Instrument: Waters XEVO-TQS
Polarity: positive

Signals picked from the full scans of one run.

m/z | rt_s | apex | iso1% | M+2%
178.257 | 160 | 3.0e6 | - | -
155.780 | 160 | 2.9e6 | - | -
116.202 | 162 | 4.4e6 | - | -
145.085 | 162 | 4.3e6 | - | -
113.128 | 162 | 4.1e6 | - | -
115.690 | 162 | 3.9e6 | - | -
157.445 | 162 | 3.9e6 | - | -
144.893 | 162 | 3.8e6 | - | -
145.277 | 162 | 3.6e6 | - | -
145.021 | 162 | 3.5e6 | - | -
127.922 | 162 | 3.4e6 | - | -
234.930 | 162 | 2.9e6 | - | -
132.661 | 164 | 3.8e6 | - | -
118.828 | 164 | 3.8e6 | - | -
144.701 | 164 | 3.5e6 | - | -
131.700 | 164 | 3.3e6 | - | -
171.533 | 164 | 3.3e6 | - | -
85.910 | 164 | 3.0e6 | - | -
74.382 | 166 | 4.5e6 | - | -
99.871 | 166 | 4.4e6 | - | -
114.281 | 166 | 4.2e6 | - | -
127.794 | 166 | 4.1e6 | - | -
127.858 | 166 | 4.0e6 | - | -
70.091 | 166 | 3.7e6 | - | -
164.041 | 166 | 3.5e6 | - | -
149.376 | 166 | 3.4e6 | - | -
120.941 | 166 | 3.3e6 | - | -
147.262 | 166 | 2.9e6 | - | -
116.458 | 168 | 5.6e6 | - | -
195.035 | 168 | 4.8e6 | - | -
131.252 | 168 | 3.9e6 | - | -
194.971 | 168 | 3.6e6 | - | -
136.183 | 170 | 4.7e6 | - | -
133.365 | 170 | 3.9e6 | - | -
249.338 | 170 | 3.0e6 | - | -
120.173 | 172 | 4.3e6 | - | -
156.036 | 172 | 3.6e6 | - | -
86.038 | 172 | 3.6e6 | - | -
127.986 | 172 | 3.4e6 | - | -
177.617 | 174 | 5.0e6 | - | -
133.301 | 174 | 4.0e6 | - | -
196.957 | 174 | 3.6e6 | - | -
117.611 | 174 | 3.5e6 | - | -
57.922 | 174 | 3.3e6 | - | -
120.045 | 176 | 3.9e6 | - | -
127.922 | 178 | 4.3e6 | - | -
163.528 | 178 | 3.8e6 | - | -
76.367 | 178 | 3.7e6 | - | -
111.207 | 180 | 4.5e6 | - | -
220.202 | 180 | 3.7e6 | - | -
135.671 | 180 | 3.5e6 | - | -
101.793 | 180 | 3.5e6 | - | -
220.138 | 183 | 4.9e6 | - | -
135.735 | 183 | 4.4e6 | - | -
90.777 | 183 | 4.0e6 | - | -
85.974 | 183 | 3.9e6 | - | -
111.015 | 183 | 2.8e6 | - | -
145.149 | 183 | 2.6e6 | - | -
117.547 | 185 | 4.0e6 | - | -
132.597 | 185 | 4.0e6 | - | -
119.853 | 185 | 3.4e6 | - | -
220.010 | 185 | 3.0e6 | - | -
88.408 | 187 | 3.8e6 | - | -
169.804 | 187 | 3.7e6 | - | -
95.068 | 187 | 3.6e6 | - | -
234.994 | 187 | 3.5e6 | - | -
145.021 | 187 | 3.4e6 | - | -
194.779 | 189 | 5.2e6 | - | -
164.041 | 189 | 4.4e6 | - | -
169.868 | 189 | 3.9e6 | - | -
95.132 | 189 | 3.6e6 | - | -
116.330 | 189 | 3.5e6 | - | -
156.164 | 189 | 3.5e6 | - | -
135.799 | 189 | 3.1e6 | - | -
195.356 | 189 | 3.0e6 | - | -
130.035 | 189 | 2.7e6 | - | -
58.563 | 191 | 4.7e6 | - | -
194.907 | 191 | 4.6e6 | - | -
235.058 | 191 | 4.2e6 | - | -
163.721 | 191 | 3.7e6 | - | -
147.070 | 191 | 2.9e6 | - | -
174.159 | 193 | 7.2e6 | - | -
199.006 | 193 | 5.6e6 | - | -
132.533 | 193 | 4.4e6 | - | -
119.981 | 193 | 4.3e6 | - | -
102.049 | 193 | 4.0e6 | - | -
101.985 | 193 | 4.0e6 | - | -
174.927 | 193 | 3.9e6 | - | -
177.937 | 193 | 3.7e6 | - | -
115.946 | 193 | 3.6e6 | - | -
98.398 | 193 | 3.5e6 | - | -
71.564 | 193 | 3.2e6 | - | -
146.878 | 193 | 3.1e6 | - | -
173.967 | 195 | 6.6e6 | - | -
199.454 | 195 | 3.5e6 | - | -
198.750 | 195 | 3.5e6 | - | -
90.905 | 197 | 2.8e6 | - | -
191.257 | 197 | 2.7e6 | - | -
130.868 | 199 | 4.6e6 | - | -
73.485 | 199 | 4.2e6 | - | -
114.281 | 199 | 3.8e6 | - | -
219.690 | 199 | 3.8e6 | - | -
178.065 | 199 | 3.4e6 | - | -
178.001 | 199 | 3.4e6 | - | -
163.849 | 199 | 3.3e6 | - | -
163.528 | 201 | 5.1e6 | - | -
198.814 | 201 | 4.3e6 | - | -
146.942 | 201 | 4.3e6 | - | -
174.863 | 201 | 4.3e6 | - | -
133.558 | 201 | 4.1e6 | - | -
219.946 | 201 | 3.9e6 | - | -
199.390 | 201 | 3.6e6 | - | -
130.612 | 201 | 3.5e6 | - | -
132.661 | 201 | 3.5e6 | - | -
86.166 | 201 | 3.1e6 | - | -
191.193 | 201 | 2.9e6 | - | -
130.804 | 203 | 4.1e6 | - | -
147.198 | 203 | 3.8e6 | - | -
102.305 | 203 | 3.3e6 | - | -
144.957 | 203 | 3.2e6 | - | -
144.060 | 203 | 3.1e6 | - | -
120.237 | 205 | 4.3e6 | - | -
191.001 | 205 | 3.5e6 | - | -
128.178 | 205 | 3.3e6 | - | -
175.184 | 205 | 3.2e6 | - | -
131.700 | 205 | 3.1e6 | - | -
118.380 | 205 | 2.7e6 | - | -
149.376 | 207 | 4.5e6 | - | -
179.538 | 207 | 4.3e6 | - | -
279.562 | 207 | 3.9e6 | - | -
157.445 | 207 | 3.8e6 | - | -
72.268 | 207 | 3.5e6 | - | -
119.340 | 207 | 3.4e6 | - | -
135.607 | 207 | 3.3e6 | - | -
234.866 | 207 | 3.3e6 | - | -
59.395 | 207 | 3.2e6 | - | -
117.547 | 207 | 3.0e6 | - | -
120.109 | 207 | 2.9e6 | - | -
118.828 | 209 | 3.9e6 | - | -
176.528 | 209 | 3.7e6 | - | -
155.844 | 209 | 3.6e6 | - | -
163.913 | 209 | 3.6e6 | - | -
72.204 | 209 | 3.4e6 | - | -
174.415 | 209 | 3.3e6 | - | -
120.301 | 209 | 3.0e6 | - | -
169.612 | 209 | 3.0e6 | - | -
178.193 | 209 | 2.7e6 | - | -
131.829 | 211 | 4.1e6 | - | -
129.075 | 211 | 3.3e6 | - | -
103.970 | 211 | 3.0e6 | - | -
170.317 | 213 | 4.7e6 | - | -
178.514 | 213 | 3.5e6 | - | -
145.277 | 213 | 3.5e6 | - | -
136.311 | 213 | 2.7e6 | - | -
116.202 | 215 | 4.2e6 | - | -
162.376 | 215 | 3.4e6 | - | -
121.198 | 215 | 3.3e6 | - | -
115.050 | 215 | 3.3e6 | - | -
145.021 | 217 | 4.4e6 | - | -
171.469 | 217 | 4.0e6 | - | -
173.583 | 217 | 3.9e6 | - | -
144.188 | 217 | 3.7e6 | - | -
120.173 | 217 | 3.7e6 | - | -
177.873 | 217 | 3.3e6 | - | -
135.671 | 217 | 3.3e6 | - | -
198.686 | 217 | 3.2e6 | - | -
114.153 | 219 | 4.9e6 | - | -
114.025 | 219 | 4.8e6 | - | -
161.671 | 219 | 4.2e6 | - | -
220.138 | 219 | 3.8e6 | - | -
118.764 | 221 | 4.7e6 | - | -
116.010 | 221 | 4.1e6 | - | -
195.099 | 221 | 4.1e6 | - | -
129.011 | 221 | 3.8e6 | - | -
177.617 | 221 | 3.4e6 | - | -
102.241 | 223 | 5.0e6 | - | -
174.799 | 223 | 4.5e6 | - | -
136.183 | 223 | 4.0e6 | - | -
150.464 | 223 | 3.6e6 | - | -
175.055 | 223 | 3.6e6 | - | -
164.297 | 223 | 3.1e6 | - | -
117.547 | 223 | 3.0e6 | - | -
147.006 | 223 | 3.0e6 | - | -
136.247 | 225 | 3.6e6 | - | -
95.004 | 225 | 3.5e6 | - | -
144.765 | 225 | 3.0e6 | - | -
155.780 | 227 | 3.7e6 | - | -
155.908 | 227 | 3.5e6 | - | -
121.005 | 227 | 3.2e6 | - | -
220.202 | 227 | 3.2e6 | - | -
164.169 | 229 | 4.1e6 | - | -
101.793 | 229 | 4.0e6 | - | -
119.789 | 229 | 3.9e6 | - | -
135.799 | 229 | 3.9e6 | - | -
169.932 | 229 | 3.0e6 | - | -
74.510 | 231 | 5.1e6 | - | -
194.843 | 231 | 4.5e6 | - | -
116.074 | 231 | 4.2e6 | - | -
95.132 | 231 | 3.8e6 | - | -
133.301 | 231 | 3.4e6 | - | -
